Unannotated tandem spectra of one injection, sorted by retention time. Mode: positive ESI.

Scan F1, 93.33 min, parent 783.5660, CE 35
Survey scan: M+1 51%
Top: [427.3466 725.4471 425.9499 279.9359 748.9857 504.3851 420.2639 412.3046 503.5883]
High: [766.9262 766.1616 544.5208 311.1829 676.2017 695.3288 322.2585 314.3430 709.6330 541.3668 594.4627 715.2383 635.4509 522.3757 636.4257 435.4853 466.2191 393.3958 682.7306]

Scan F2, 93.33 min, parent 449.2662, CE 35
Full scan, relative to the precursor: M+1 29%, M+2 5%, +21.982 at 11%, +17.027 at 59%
Top: [431.4278 337.3997 287.1047]
High: [183.1646 387.2919 405.2278 279.1636 391.2424 389.2379 313.1588 434.2641 251.1052]
Mid: [168.1006 419.2652 215.1514 375.6841 267.2592 147.1185 385.2714 403.2218 183.9439 235.0437 144.8408 379.4420 294.2733 417.2160 352.9913 421.3247]

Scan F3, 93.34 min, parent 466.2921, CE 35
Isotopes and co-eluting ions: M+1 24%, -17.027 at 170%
Top: [408.3691 448.6599 406.4273]
High: [277.2388 159.1805 447.6913 323.3615 373.9184 201.9773 393.1831]
Mid: [292.2038 420.4665 365.1228 405.3271 437.3180 234.0237 422.5107 383.1353 295.2339 348.7055 427.3703 196.8973 180.8150 391.3635 215.1122 291.1306]

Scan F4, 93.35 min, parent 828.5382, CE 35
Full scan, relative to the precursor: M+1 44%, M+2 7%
Top: [796.4455]
High: [666.4544 548.7162]
Mid: [613.3599 361.2614 645.8715 782.4565 697.4334 551.1003 309.3857 750.9122 768.4916 771.7279 694.2436]
Low: [352.8253 502.4448 386.0657 792.5341 467.1389 785.2549 277.2436 664.9777 359.2482 408.3925 725.3741 501.5333 527.9826 313.0132]

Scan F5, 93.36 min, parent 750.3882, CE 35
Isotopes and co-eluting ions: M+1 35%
Top: [588.3484]
High: [570.4015]
Low: [587.6910 705.6558 706.5095 657.4205 714.2148 615.9780 519.3754 338.2415]

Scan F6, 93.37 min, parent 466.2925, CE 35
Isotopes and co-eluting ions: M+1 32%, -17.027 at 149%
Top: [448.4427 408.3730 438.2413 406.3076 163.2020]
High: [449.4651 268.0069 328.7105 405.3633 452.1193 243.3087 336.3638 196.7948 424.9545 404.6831 367.9922 365.8200 414.8487 225.2135 364.2629 370.4095 430.8249 365.0952 155.9625 284.3380 270.3048 274.3263 403.1333]

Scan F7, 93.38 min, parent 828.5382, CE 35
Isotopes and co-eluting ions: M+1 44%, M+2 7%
Top: [797.4979 667.2641]
High: [533.2577 811.5831 685.3924]
Mid: [409.3442 549.4662 709.3414 600.2589 507.2160 795.2825 487.3193 547.5686 521.5485 669.0493 309.1328 769.2606 503.3365 380.3026 579.3843 783.3356 609.4942 707.5670 501.2368 531.2419 770.5399 499.2616 713.1609]

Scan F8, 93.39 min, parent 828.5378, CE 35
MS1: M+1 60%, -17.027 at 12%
Top: [796.3736]
Mid: [792.2299 548.4907 667.3322 520.3934 666.5473 768.3823 622.5775 502.3694 457.1464 277.1939]
Low: [562.1179 765.3377 613.4681 380.3023 489.9371 766.2535 540.5110 594.0393 317.3105 528.5326 810.6444 742.4997 640.7154 375.1452 682.3430 505.3362 490.9763]

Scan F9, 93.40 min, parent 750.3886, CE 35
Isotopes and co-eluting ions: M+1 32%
Top: [588.3797]
High: [570.3229]
Low: [657.4138 338.0255 731.5682 658.4604]

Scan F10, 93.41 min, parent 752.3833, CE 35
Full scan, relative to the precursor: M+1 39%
Top: [591.3870]
High: [590.4804 573.3641]
Mid: [572.6904]
Low: [717.4720 308.1860 403.2103]

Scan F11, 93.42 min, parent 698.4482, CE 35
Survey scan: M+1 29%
Top: [501.4119 680.2360]
High: [645.5307 311.3166]
Mid: [563.9356 681.0100 600.5466 627.5295 663.3965 565.3404 585.5563 599.4651 629.3126 638.3898 431.2721 483.7073 508.1523 454.2289 238.1261 502.1486 473.5252 630.5531 317.2931]
Low: [611.2902 558.8227 652.7712 259.2202 299.2837]

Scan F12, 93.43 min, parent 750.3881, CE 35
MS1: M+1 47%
Top: [588.3774]
High: [570.2996]
Low: [615.4276 407.2064 731.7542 338.2408 705.5114 523.4628]

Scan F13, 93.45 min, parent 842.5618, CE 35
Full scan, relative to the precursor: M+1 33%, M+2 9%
Top: [549.3543 678.6427 824.8109]
High: [796.7974 535.4004 533.3284 662.1464 806.1538 316.9473]
Mid: [566.5611 763.3708 551.2726 640.3979 453.3993 807.1191 608.4888 783.8233 411.0184 636.4061 569.0173 682.1937 593.4997 465.1728 562.2809 577.3431 342.2288 363.1473 798.4553]

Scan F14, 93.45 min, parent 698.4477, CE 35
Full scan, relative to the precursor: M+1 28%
Top: [501.2845]
High: [645.2763]
Mid: [680.3246 662.7653 600.4824 483.3545 564.1737 652.2214 493.5031 376.3684 430.1585 294.9225 237.0636]
Low: [335.2064 519.4619 679.0307 605.2223 640.6525 611.5308 518.2592 340.2004 666.7465 456.1546 619.2004 636.4429 389.6780 536.3610 474.3358]

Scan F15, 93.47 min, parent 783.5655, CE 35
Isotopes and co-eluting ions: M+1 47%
Top: [764.9019 521.4507 737.3563]
High: [506.4996 669.6105 707.7756 724.7293 503.4482 366.9790 687.6585 611.3792 332.8749 537.1623 747.4307 765.8614 368.9284 540.3800 481.3323 445.4976 715.9331 325.2276 312.8857 748.3885]
Mid: [592.8905 505.1492 447.2530 515.0090 549.7448]

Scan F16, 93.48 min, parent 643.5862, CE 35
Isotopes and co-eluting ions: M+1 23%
Top: [625.4187]
High: [555.4800 335.3791 544.5237 495.2742]
Mid: [397.2143 373.2063 423.2064 381.4009 599.8392 476.4048 242.1492 608.2814 607.6703 423.9969 402.1359 296.6812 323.1814 403.1888 585.5740 520.6517 415.3576 441.3870 582.9479 491.1924 266.8455 567.3257 318.1110]

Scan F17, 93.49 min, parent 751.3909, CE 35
Top: [589.4308]
High: [588.3045]
Mid: [571.4858 733.5389]
Low: [570.2625 519.3696 658.5578 732.8262 501.3924 339.1046 621.2228 657.7067 497.2738]

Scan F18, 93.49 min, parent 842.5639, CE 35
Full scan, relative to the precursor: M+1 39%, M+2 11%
Top: [824.5081 678.7578]
High: [799.6834 311.2668 658.3929 680.1689 549.5226 491.5792 754.4508 535.2847 796.8105 631.2484]
Mid: [677.5046 710.1791 502.1093 391.2086 741.6132 534.6151 365.3045 272.3153 766.6628 435.1134 525.0861 440.2199 650.3015 668.4362 782.2346 682.9534]

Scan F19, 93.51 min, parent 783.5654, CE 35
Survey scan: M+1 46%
Top: [765.3581 503.2652]
High: [691.7347 457.1337 723.5350 621.5052 405.1331 480.4474]
Mid: [737.7212 683.8250 766.2802 593.4932 492.4694 623.3004 501.4543 403.4551 483.3370 642.1050 521.2874 481.3193 589.6440 747.5760 685.3779 709.6155 347.4211 437.1664 581.3026 395.2040]

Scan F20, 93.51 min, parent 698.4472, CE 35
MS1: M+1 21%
Top: [501.3602]
High: [645.2289]
Mid: [529.5200 662.8207 311.6746 307.2709 680.5531 337.2183 560.7321 564.6219 346.2414 341.3631 411.2343 563.2536 467.2850 577.4075 450.0925]
Low: [667.2677 663.4815 433.5314 650.8223 600.2780 679.6539 600.9369 483.3228 286.8591 553.8626 668.7274]

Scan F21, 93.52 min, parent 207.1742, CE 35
Top: [189.1237]
High: [123.0436 133.0853 151.0287]
Mid: [146.9769 148.9778 161.0523 119.0789 95.0127 144.9474]
Low: [165.1149 107.0575 82.9946 109.1276 135.0426 105.0530 137.1094 80.9662 163.0291 89.0450 128.9732 92.9566 111.0393 120.9969 176.0871 96.9813 179.0883]

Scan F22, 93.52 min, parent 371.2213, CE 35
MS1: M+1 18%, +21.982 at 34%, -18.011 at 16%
Top: [353.3243 352.2732]
High: [355.0294]
Mid: [294.2970 197.1097 287.0099 335.3478 343.2306 315.0793 257.3177 328.3727 311.1776 223.2091 282.7550 273.2283 179.2041 334.6695 255.1591 271.1569 288.8941 188.8891]
Low: [212.9601 268.9763 211.0570 203.2586 310.3761 176.8801 133.1000]

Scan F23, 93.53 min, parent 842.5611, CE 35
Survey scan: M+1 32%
Top: [549.2542 678.5017 806.3085 806.9910]
High: [824.5745 782.9013 615.5419 754.5792 511.1916 553.1860 737.7244 465.1976 771.0458 499.9293 679.3951 513.6249]
Mid: [609.6612 636.8088 533.3648 826.8370 804.1878 333.0155 782.0817 541.4362 643.3284 581.1854 752.6335 825.7588]

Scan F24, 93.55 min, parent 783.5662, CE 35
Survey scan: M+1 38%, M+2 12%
Top: [764.9803 621.0817 503.1412 521.3866]
High: [438.4703 765.7064 489.0529 749.4044 553.6221 651.9836 405.2744 677.6024 653.6054 661.4995 625.5702 577.4708 668.4357 421.1678]
Mid: [567.5540 465.0920 617.4811 594.6793 599.6250 621.6855 539.2390 722.3508 739.0005 505.3898]

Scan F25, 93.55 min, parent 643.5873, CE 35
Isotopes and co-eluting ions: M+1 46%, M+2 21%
Top: [625.3671 545.0258 609.4058]
High: [555.4502 325.2169 513.2249 515.1841 626.4222 569.4024 379.2882 635.1321 397.1143 597.6793 613.4215 305.2444 269.0488 607.6144 449.1880 398.3187 583.6733 582.4871]
Mid: [480.6647 409.3876 341.3195 439.1570 533.3962 285.0367 504.3301]

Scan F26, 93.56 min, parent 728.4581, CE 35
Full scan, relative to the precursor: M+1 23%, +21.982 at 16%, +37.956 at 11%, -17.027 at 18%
Top: [513.3636 531.4338]
High: [710.6212 675.4429 549.4852 403.3708 335.2065]
Mid: [548.4822 552.2411 439.4686 614.3601 259.3176 628.9799 473.3633 684.3141 562.2038 711.2739 250.1683 661.4021 668.0972 408.2783 607.3055 497.3144 589.5660 336.9716 508.5739 433.2344 679.1884]

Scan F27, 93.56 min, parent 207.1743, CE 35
Top: [189.1159]
High: [122.9822 132.9895 151.0916]
Mid: [146.9776 149.1433 161.1038 118.9576 94.9599]
Low: [145.0423 165.0896 137.0841 107.0629 82.9417 109.0050 135.0943 104.9604 163.1285 80.9855 89.0165 128.9726 93.0032 97.0312 111.0198 179.0855 176.1071 68.8963 120.9734]

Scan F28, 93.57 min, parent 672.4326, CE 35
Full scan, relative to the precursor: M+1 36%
Top: [475.3608]
High: [619.3973 493.4623]
Mid: [629.3531 587.1177 654.3941 457.4532 637.3108 613.6114 626.4091 383.4099 335.1964 435.4147 419.4360]
Low: [293.2233 614.3915 497.4250 492.1569 469.5427 653.5080 518.5506 541.5695 655.1215 500.3013 644.4103 572.5831 416.3806 539.7866]

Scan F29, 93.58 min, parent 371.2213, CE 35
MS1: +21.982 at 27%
Top: [353.3539]
High: [354.9879 352.3587]
Mid: [341.2078 310.7083 272.9387 238.9539 182.9853 221.0713 209.1871 283.0840 132.8250 205.0515 217.1376 325.1549 354.2816 269.3281 322.9032 252.9900 343.2776]
Low: [191.2023 227.2813 151.1558 176.9263 339.7722 206.0853 301.8655 313.1854]

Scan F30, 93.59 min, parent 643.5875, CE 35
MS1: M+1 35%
Top: [625.4595]
High: [367.3205 543.1627 565.6156 626.5408 355.0794 551.6475 483.4902 459.8568 611.3596 406.1388 607.0666]
Mid: [555.5026 439.3572 523.5978 399.2394 453.1725 356.0330 582.6011 506.3201 310.2153 581.7390 599.3538 307.1824 397.1819 430.6937 319.0446 220.1304]

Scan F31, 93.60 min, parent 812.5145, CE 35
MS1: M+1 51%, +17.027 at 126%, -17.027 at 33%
Top: [650.4869 551.6005]
High: [795.5693 730.4709 741.1387 615.0864 507.6547 370.4426 521.4673 595.6625]
Mid: [468.0254 794.8351 313.0229 451.2293 445.4984 555.4688 673.5582 722.0623 777.6441 509.3361 422.2415 716.3720 305.2989 471.2025 632.5817 388.1024 753.5201 793.6277]

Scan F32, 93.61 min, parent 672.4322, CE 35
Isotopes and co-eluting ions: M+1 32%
Top: [475.4619]
High: [653.9922]
Mid: [619.3281 637.2900 493.3524 587.2009 655.2491 629.2455 293.2028 253.1684 509.3822 383.4590 435.3055 624.3143]
Low: [612.6415 243.1121 535.7386 339.1570 541.6092 389.1873 603.4340 457.4214 518.5164 576.4063 415.1975 426.2070 611.9726 530.5547]

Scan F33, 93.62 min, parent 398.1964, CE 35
Top: [380.2904 381.2883 135.0272]
High: [379.0574 247.0834 370.3544 367.2950]
Mid: [366.6501 394.7915 362.3651 302.3244 221.1713 265.1186 342.2600 249.3053 142.9158 371.2040 339.2596 383.1288 280.1718 271.2611 183.2059]
Low: [348.8956 145.1357 258.2862 289.1839 285.3452 353.4241]

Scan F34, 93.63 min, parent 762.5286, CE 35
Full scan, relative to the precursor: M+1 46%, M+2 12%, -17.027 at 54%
Top: [744.5491]
High: [357.1490 520.2283]
Mid: [632.4238 519.3798 600.2480 478.4719 595.2723 730.0330 544.1382 484.1187 702.1460 683.2324 422.2284 560.3530 371.4136 421.4724 474.5251 633.4265 266.9343 610.4569 500.5523 745.4451 350.1868 447.2263 583.2559 457.4678 508.9097]

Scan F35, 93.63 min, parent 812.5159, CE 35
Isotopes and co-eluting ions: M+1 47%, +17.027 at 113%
Top: [650.2558 795.4481]
High: [470.1737 635.5272 694.2718 533.5115 367.2555 304.9881 296.1466 355.1121 625.5510 677.5814 794.3574 588.1147 775.8330 425.3100 453.2100 359.1501 614.9594 443.1914 503.4605 785.0999]
Mid: [290.9434 312.9130 669.5490 285.2621 337.1224 507.7339]

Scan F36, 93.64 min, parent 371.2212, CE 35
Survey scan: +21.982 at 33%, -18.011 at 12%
Top: [352.9838]
High: [355.0983]
Mid: [335.2497 313.2417 203.2276 311.1703 254.9737 201.1802]
Low: [256.1682 297.2095 353.6766 230.8232 273.1882 269.1392 327.2034 247.1693 165.1138 223.2325 294.6771 326.3590 344.1868 300.1803 167.1548 209.1564 324.9581 143.0704 245.0492 328.1964]

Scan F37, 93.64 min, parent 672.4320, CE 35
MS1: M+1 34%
Top: [475.3599]
High: [619.3489 629.1761 493.4539 655.2864]
Mid: [636.7480 403.0203 654.5963 335.3101 323.0924 421.2959 457.5264 359.3556 294.2039 311.1166 583.3478 541.1002 579.2082 385.2535]
Low: [585.2997 613.4994 399.2010 545.2358 637.5972 390.0484 625.7978 501.4432 622.2858]

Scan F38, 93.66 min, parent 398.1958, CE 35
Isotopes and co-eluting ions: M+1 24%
Top: [379.2116 380.2565 135.0794 223.0777 381.0438]
High: [225.8442 221.0289 370.1964 309.3289 276.7664 123.0622 293.2117 296.9363 264.9763 246.9926 356.0789]
Mid: [252.1489 216.1386 352.8125 243.1433 203.9403 296.0243 367.4143 356.7965 258.1962 224.9603 260.8817 213.1201]

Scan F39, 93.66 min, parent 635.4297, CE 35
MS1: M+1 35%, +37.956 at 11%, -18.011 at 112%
Top: [617.3664]
Mid: [503.0709 601.5698 489.3629 327.3126 577.5153 407.1158 451.1684 519.4355 428.9439 562.7666 574.9647 581.5505 348.1363 517.1599 372.9042 547.5332 477.4034 366.4193 600.3972 587.5546 450.3660 404.9800 263.1248 591.3523 463.4865 535.5961 345.3019]

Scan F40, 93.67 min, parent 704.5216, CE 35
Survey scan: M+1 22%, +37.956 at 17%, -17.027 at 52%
Top: [492.4187]
High: [491.3750 686.6512 685.5172]
Mid: [454.4611 646.3615 507.3151 575.3588 658.5303 668.4651 274.2697 501.2879 418.4875 687.5330 375.2748 602.9826 444.8601 619.4827 399.1213 225.0965 670.6907 329.1510 574.6171 355.1680 667.7496 269.1783 463.1036 486.3869]

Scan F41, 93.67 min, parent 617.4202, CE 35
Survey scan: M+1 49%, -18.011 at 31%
Top: [600.3613]
High: [582.5972 490.2861]
Mid: [225.2124 307.2526 311.3345 259.2848 560.4023 365.2638 289.2039 333.2095 359.3015 326.3712 366.1760 349.1317 343.1805 537.2151 202.9014 233.0880 507.3350 565.1119 178.1869 191.1163 287.1082 275.3307 428.2454 237.2476 185.2268]

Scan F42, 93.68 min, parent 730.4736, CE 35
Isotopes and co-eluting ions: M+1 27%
Top: [533.4162 677.4504]
High: [501.5060]
Mid: [694.8122 453.1815 547.5339 686.7300 527.5164 309.2072 519.2349 711.5061 610.3530]
Low: [403.2338 663.5300 693.4944 671.4979 600.6094 712.3678 504.5316 612.0333 496.2144 515.6851 241.1729 363.2449 492.4663 541.1614 543.7524 490.1298]

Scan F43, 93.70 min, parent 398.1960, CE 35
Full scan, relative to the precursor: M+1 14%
Top: [380.4538]
High: [134.8765 381.1777 247.1884 379.6729 369.1408]
Mid: [367.1426 254.3191 250.8202 338.2560 366.3623 362.0441 163.1329 384.3375 309.6780 191.1059 225.8708 207.2177 303.3206]
Low: [361.3170 268.1975 269.1945 271.2848 252.9494 222.9819 296.3556 363.1557 364.3535]

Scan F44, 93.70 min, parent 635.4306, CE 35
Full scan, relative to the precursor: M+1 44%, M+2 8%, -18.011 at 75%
Top: [617.1426]
High: [363.1797 618.1448 602.2328 611.4323]
Mid: [545.4597 601.2651 417.4037 533.4383 355.1780 371.3610 445.3708 247.9431 459.4006 301.0096 341.0208 503.0507 389.0792 465.6588 518.2680 519.3842 575.2719 401.2648 599.5140 331.2625 584.4955 463.4956 378.1512]

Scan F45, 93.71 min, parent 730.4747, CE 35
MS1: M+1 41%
Top: [533.3351 677.4570 501.4576]
High: [695.0668]
Mid: [645.3564 663.4922 483.5447 712.5370 711.9012 628.2628 630.0178 465.5457 609.2687 627.4825 506.4264 661.9732 564.0496]
Low: [693.6027 580.4133 613.8092 513.3325 687.6182 444.5264 530.2416 689.4249 336.2398 713.5497 567.6030]

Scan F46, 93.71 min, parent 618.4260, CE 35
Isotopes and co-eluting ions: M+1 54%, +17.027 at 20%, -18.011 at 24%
Top: [600.4327 582.4863]
Mid: [224.9767 255.0679 233.2637 383.1174 431.3099 360.3555 414.4974 335.9554 312.3098 301.2635 335.1967 472.4355 198.0779 318.9971 222.8810 568.0347 353.1321 265.1778 490.1771 544.2197 234.1503 317.2531 288.1508 474.3768 286.2534 396.3166]

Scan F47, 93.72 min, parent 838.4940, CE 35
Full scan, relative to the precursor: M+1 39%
Top: [641.4813 708.7173 786.4608 820.2834 764.3676]
High: [676.5546 804.7618 463.4532 794.0411 803.1828 403.7801 507.6513 510.0651 694.3166 518.2787 810.0901 566.4479 785.1400 801.9379 822.1370 589.4465 649.5891 640.8380 362.2839]
Mid: [239.2435 743.9905 306.0639 352.2799]

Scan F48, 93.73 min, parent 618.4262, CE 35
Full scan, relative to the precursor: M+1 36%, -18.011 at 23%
Top: [600.3171 582.3400]
High: [383.2896 490.4341 224.9208]
Mid: [221.1265 196.9047 564.6609 363.2406 311.2399 361.4443 275.0653 209.2232 560.5209 270.2964 337.4197 508.2186 233.2106 207.2425 410.3959 215.0366 340.3015 449.3326 557.6350 497.5856 414.3646 243.1009 502.2076]

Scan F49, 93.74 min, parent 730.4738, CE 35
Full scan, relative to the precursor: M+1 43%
Top: [677.4944 533.4333 501.4124]
High: [694.4880 712.2950]
Mid: [532.7721 645.5390 695.3609 475.4934 670.6061 452.9794 531.3560 663.2352 460.2504 519.2610 325.2186 562.4063 538.2859 510.6064]
Low: [688.5452 542.4738 307.1437 387.2426 710.3002 667.7855 483.4868 343.3669 627.2501]

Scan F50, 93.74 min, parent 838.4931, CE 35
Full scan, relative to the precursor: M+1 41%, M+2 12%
Top: [641.2827 578.4963]
High: [760.3255 794.8243 674.0363 706.6500 522.5226 785.5105 555.1451 775.5208 279.2761 721.2402 607.9308]
Mid: [751.6753 539.3701 638.7162 803.3924 529.3704 663.3839 544.7020 287.0247 349.3239 635.5222 590.5931 697.2176 800.1935 702.3069 692.5036]

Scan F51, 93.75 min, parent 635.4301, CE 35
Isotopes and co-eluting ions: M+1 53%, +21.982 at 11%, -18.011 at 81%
Top: [617.2653]
High: [547.4298 599.1165 521.3076]
Mid: [571.2267 193.0368 239.1159 397.3717 575.2939 391.1251 347.0337 373.1853 533.1353 585.6603 218.1753 602.4104 464.3523 618.0546 499.1788 540.5157 503.2005 543.1331 419.4557 356.3920 463.1877 576.4497 618.6749 493.0300]

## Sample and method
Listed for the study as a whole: Petroselinum crispum, blank sample
Mass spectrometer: LTQ-FT (Thermo Fisher Scientific)
Sample: treatment: greenhouse grown, 34S labeled; organism: Petroselinum crispum; cultivar: Paramount; tissue: shoot
Dataset: LC-MS analysis of parsley
